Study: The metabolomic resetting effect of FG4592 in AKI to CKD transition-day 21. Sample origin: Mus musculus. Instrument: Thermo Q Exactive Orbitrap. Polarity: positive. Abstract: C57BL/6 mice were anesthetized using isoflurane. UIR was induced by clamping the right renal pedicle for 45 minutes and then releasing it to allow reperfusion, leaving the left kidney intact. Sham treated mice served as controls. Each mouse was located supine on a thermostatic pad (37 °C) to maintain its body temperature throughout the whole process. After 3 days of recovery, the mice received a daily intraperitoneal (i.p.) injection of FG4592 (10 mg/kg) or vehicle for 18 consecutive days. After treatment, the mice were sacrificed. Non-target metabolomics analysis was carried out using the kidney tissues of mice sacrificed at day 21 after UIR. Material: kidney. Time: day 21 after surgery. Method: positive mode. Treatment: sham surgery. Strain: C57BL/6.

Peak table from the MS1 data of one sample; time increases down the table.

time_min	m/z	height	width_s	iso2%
2.83	107.1	5.0e5	25	-
2.83	167.0	3.3e5	137	-
2.83	211.1	2.6e5	24	-
2.83	112.1	2.6e5	68	-
2.83	221.2	2.3e5	9	-
2.85	127.0	2.5e6	36	6
2.85	113.0	1.9e6	12	-
2.85	156.1	5.7e5	11	-
2.85	288.2	3.5e5	6	-
2.85	291.1	3.2e5	22	-
2.85	331.3	2.4e5	144	-
2.85	314.1	2.2e5	15	-
2.85	217.2	2.2e5	21	-
2.88	537.2	1.3e6	14	-
2.88	224.1	1.1e6	24	6
2.88	115.0	5.5e5	18	-
2.88	120.1	4.4e5	9	-
2.88	139.0	3.5e5	49	-
2.88	168.1	2.4e5	14	-
2.88	156.1	2.1e5	21	-
2.88	180.1	1.9e5	21	-
2.91	131.1	1.3e6	7	-
2.91	127.1	8.0e5	8	-
2.91	158.1	4.8e5	15	-
2.91	179.1	2.1e5	11	-
2.93	259.1	5.9e5	6	-
2.93	230.0	3.5e5	8	-
2.93	171.1	2.9e5	10	-
2.93	247.0	2.6e5	9	-
2.93	288.2	2.6e5	8	-
2.93	141.1	2.0e5	31	-
2.93	143.1	1.8e5	19	-
2.95	133.1	1.1e6	7	-
2.95	199.2	8.8e5	36	-
2.95	183.0	8.7e5	12	-
2.95	325.2	7.5e5	21	-
2.95	160.1	4.9e5	15	-
2.95	222.1	3.5e5	41	-
2.95	249.1	3.2e5	31	-
2.95	182.0	2.9e5	9	-
